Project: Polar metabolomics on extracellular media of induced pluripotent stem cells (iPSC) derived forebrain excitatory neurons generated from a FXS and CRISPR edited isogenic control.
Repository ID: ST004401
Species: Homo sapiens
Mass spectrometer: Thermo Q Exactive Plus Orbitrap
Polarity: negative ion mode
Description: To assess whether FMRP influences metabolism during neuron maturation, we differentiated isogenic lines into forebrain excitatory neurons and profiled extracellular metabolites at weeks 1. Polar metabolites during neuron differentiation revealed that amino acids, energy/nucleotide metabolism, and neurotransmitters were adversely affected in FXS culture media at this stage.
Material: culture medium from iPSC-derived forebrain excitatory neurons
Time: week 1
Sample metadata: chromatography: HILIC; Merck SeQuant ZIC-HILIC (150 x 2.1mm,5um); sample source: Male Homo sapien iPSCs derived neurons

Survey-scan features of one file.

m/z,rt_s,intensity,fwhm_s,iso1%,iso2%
148.051,662,5.0e5,26,-,-
96.968,662,2.8e5,6,-,-
106.040,663,4.1e6,29,-,-
91.029,663,5.6e5,41,5,-
92.024,663,4.1e5,25,-,-
136.051,663,4.0e5,25,-,-
96.959,665,4.6e7,10,0,4
194.927,665,1.2e7,13,0,9
216.909,665,1.3e6,18,-,-
93.033,665,4.8e5,31,-,-
97.958,665,3.5e5,12,-,-
336.859,665,3.0e5,16,-,-
130.040,671,4.8e5,23,9,12
90.008,671,4.7e5,22,-,-
109.039,672,9.8e5,10,-,-
191.019,672,4.5e5,7,-,-
118.941,672,3.5e5,19,-,-
92.024,678,2.9e5,4,-,-
90.970,680,3.4e5,19,-,-
89.023,684,5.6e5,26,-,-
109.039,687,1.0e6,7,-,-
118.040,687,4.9e5,28,-,-
136.051,687,4.5e5,12,-,-
120.056,687,4.5e5,116,-,-
166.053,690,5.0e5,25,-,-
76.969,691,4.4e5,48,-,-
92.024,694,4.1e5,22,-,-
126.935,694,3.5e5,87,-,-
132.056,698,1.2e6,44,-,-
109.039,698,1.2e6,25,-,-
148.051,698,6.4e5,44,-,-
89.023,698,5.2e5,9,5,-
136.051,698,4.9e5,13,-,-
106.040,703,4.1e6,31,-,-
166.053,704,5.0e5,15,-,-
132.056,710,1.3e6,15,-,-
136.051,710,5.3e5,7,-,-
92.024,710,4.6e5,13,-,-
89.023,713,5.6e5,16,-,-
109.039,722,9.9e5,13,-,-
148.051,722,5.1e5,9,-,-
166.053,722,5.0e5,25,-,-
130.040,722,4.3e5,10,-,-
90.008,722,4.0e5,22,-,-
134.046,722,3.3e5,15,-,-
240.871,723,4.2e5,49,-,-
116.927,725,3.6e5,19,-,-
76.969,730,3.9e5,6,-,-
132.056,732,1.1e6,36,-,-
148.051,732,5.5e5,32,8,-
76.969,735,4.4e5,6,-,-
109.039,736,1.0e6,6,-,-
136.051,736,4.4e5,23,-,-
92.024,736,3.9e5,26,-,-
130.086,738,2.7e6,149,-,-
89.023,738,6.5e5,25,-,-
76.969,744,4.0e5,9,-,-
136.051,744,3.5e5,10,-,-
170.942,751,3.0e5,16,-,-
89.023,754,5.0e5,7,-,-
76.969,755,4.3e5,7,-,-
136.051,757,4.3e5,10,-,-
89.023,759,5.9e5,9,-,-
93.033,759,4.5e5,96,9,-
145.097,764,5.1e6,19,7,-
106.040,764,4.8e6,53,6,-
109.039,764,1.4e6,35,-,-
145.051,764,1.3e6,17,7,-
132.056,764,1.3e6,112,-,-
131.035,764,1.0e6,17,6,20
122.035,764,7.4e5,35,-,-
148.051,764,7.0e5,7,8,-
91.029,764,6.7e5,69,-,-
154.061,764,6.5e5,26,8,-
118.040,764,6.3e5,22,6,-
121.051,764,5.7e5,40,-,-
157.051,764,5.4e5,61,8,-
130.040,764,5.2e5,19,-,-
136.051,764,5.2e5,36,-,-
92.024,764,5.0e5,17,-,-
159.067,764,4.9e5,17,-,-
90.008,764,4.9e5,17,-,-
133.051,764,4.7e5,61,-,-
120.056,764,4.6e5,49,-,-
76.969,764,4.3e5,14,-,-
105.045,764,3.9e5,68,-,-
108.019,764,3.9e5,14,-,-
93.008,764,3.5e5,17,-,-
186.078,764,3.4e5,17,-,-
134.046,764,3.2e5,48,-,-
313.186,764,3.0e5,20,18,-
98.023,764,3.0e5,112,-,-
162.066,764,3.0e5,17,-,-
172.062,764,2.8e5,17,-,-
187.062,764,2.8e5,19,-,-
126.935,765,2.9e5,22,-,-
89.023,770,5.4e5,6,-,-
76.969,775,3.9e5,10,-,-
90.008,777,3.5e5,59,-,-
89.023,780,5.6e5,7,-,-
130.040,780,4.2e5,23,-,-
148.051,781,5.7e5,27,-,-
80.964,784,3.4e5,149,-,-
89.023,788,6.1e5,7,-,-
109.039,790,1.3e6,6,-,-
83.024,790,9.1e5,7,-,-
82.028,790,4.2e5,39,-,-
126.935,791,3.2e5,16,-,-
172.957,791,2.9e5,145,-,-
76.969,793,3.6e5,7,-,-
173.104,796,4.7e6,23,7,-
131.081,797,1.2e6,22,6,-
195.086,798,3.4e5,27,-,-
369.198,798,2.9e5,16,16,1
87.044,798,2.8e5,103,-,-
76.969,803,3.7e5,6,-,-
126.935,806,3.2e5,43,-,-
76.969,810,3.7e5,29,-,-
143.915,813,2.7e5,6,-,-
109.039,816,1.0e6,6,-,-
136.051,816,5.3e5,41,5,-
148.051,816,5.0e5,23,-,-
121.051,816,4.6e5,36,-,-
130.040,816,4.0e5,39,-,-
109.039,820,8.8e5,4,-,-
166.053,823,4.7e5,28,-,-
91.029,826,4.9e5,7,6,-
148.051,826,4.8e5,7,-,-
93.033,836,4.4e5,39,-,-
109.039,838,1.2e6,6,-,-
148.051,838,5.5e5,16,9,-
92.024,838,4.3e5,33,-,-
82.028,838,3.6e5,76,-,-
117.927,838,3.0e5,29,-,-
89.023,840,5.3e5,13,-,-
76.969,842,3.6e5,6,-,-
109.039,843,9.6e5,9,-,-
166.053,843,4.8e5,32,-,-
136.050,843,3.1e5,6,-,-
76.969,848,3.3e5,6,-,-
89.023,854,5.6e5,17,-,-
76.969,858,3.4e5,23,-,-
109.039,859,9.3e5,12,-,-
117.927,859,4.8e5,22,-,-
136.051,859,4.2e5,13,-,-
122.035,861,5.0e5,28,-,-
90.008,864,3.6e5,16,-,-
130.086,865,2.0e6,52,-,-
126.935,865,3.0e5,48,-,-
117.927,867,4.9e5,7,-,-
109.039,868,1.0e6,7,-,-
136.051,868,4.1e5,7,-,-
89.023,877,5.6e5,12,-,-
109.040,878,1.2e6,6,-,-
83.024,878,8.3e5,99,-,-
148.051,878,6.0e5,13,-,-
136.051,878,5.2e5,9,-,-
89.023,886,5.6e5,9,-,-
132.056,887,1.1e6,22,-,-
122.035,887,6.9e5,32,-,-
148.051,887,6.2e5,28,9,-
90.008,887,4.5e5,9,-,-
92.024,887,4.4e5,19,-,-
120.056,887,4.2e5,64,-,-
76.969,887,3.4e5,20,-,-
114.933,894,2.8e5,17,-,-
89.023,897,5.7e5,13,-,-
126.935,897,3.1e5,15,-,-
76.969,899,3.3e5,25,-,-
109.039,901,8.6e5,9,-,-
132.056,901,8.6e5,9,-,-
132.056,906,7.5e5,9,-,-
166.053,907,4.4e5,22,-,-
114.933,909,2.8e5,10,-,-
89.023,916,4.7e5,4,-,-
89.023,922,5.0e5,6,-,-
109.039,925,1.2e6,17,-,-
132.056,925,1.1e6,22,-,-
122.035,925,6.9e5,7,6,-
91.029,925,6.8e5,29,-,-
148.051,925,6.1e5,25,-,-
136.051,925,5.2e5,23,-,-
120.056,925,4.1e5,30,-,-
82.028,925,3.6e5,99,-,-
121.040,925,3.4e5,30,-,-
93.008,925,2.9e5,9,-,-
166.053,928,4.3e5,29,-,-
89.023,929,5.4e5,7,-,-
76.969,929,2.9e5,4,-,-
114.933,932,2.8e5,19,-,-
76.969,935,3.0e5,15,-,-
117.927,938,6.5e5,84,-,-
126.935,938,3.4e5,68,-,-
89.023,939,5.3e5,7,-,-
109.039,944,1.4e6,10,-,-
132.056,944,1.1e6,7,-,-
83.024,944,9.8e5,20,-,-
148.051,944,7.2e5,4,-,-
92.024,944,5.3e5,30,-,-
166.053,948,4.2e5,17,-,-
109.040,952,1.0e6,12,-,-
114.933,952,2.8e5,26,-,-
87.044,952,2.8e5,20,-,-
132.056,955,8.0e5,9,-,-
136.051,955,4.2e5,20,-,-
92.024,955,3.2e5,25,-,-
89.023,957,5.6e5,22,-,-
76.969,958,2.8e5,9,-,-
166.053,965,4.1e5,22,-,-
114.933,965,2.8e5,20,-,-
109.039,967,8.8e5,6,-,-
89.023,968,5.2e5,7,5,-
136.051,971,3.6e5,17,-,-
76.969,974,2.8e5,7,-,-
89.023,976,5.9e5,7,-,-
126.935,977,3.4e5,6,-,-
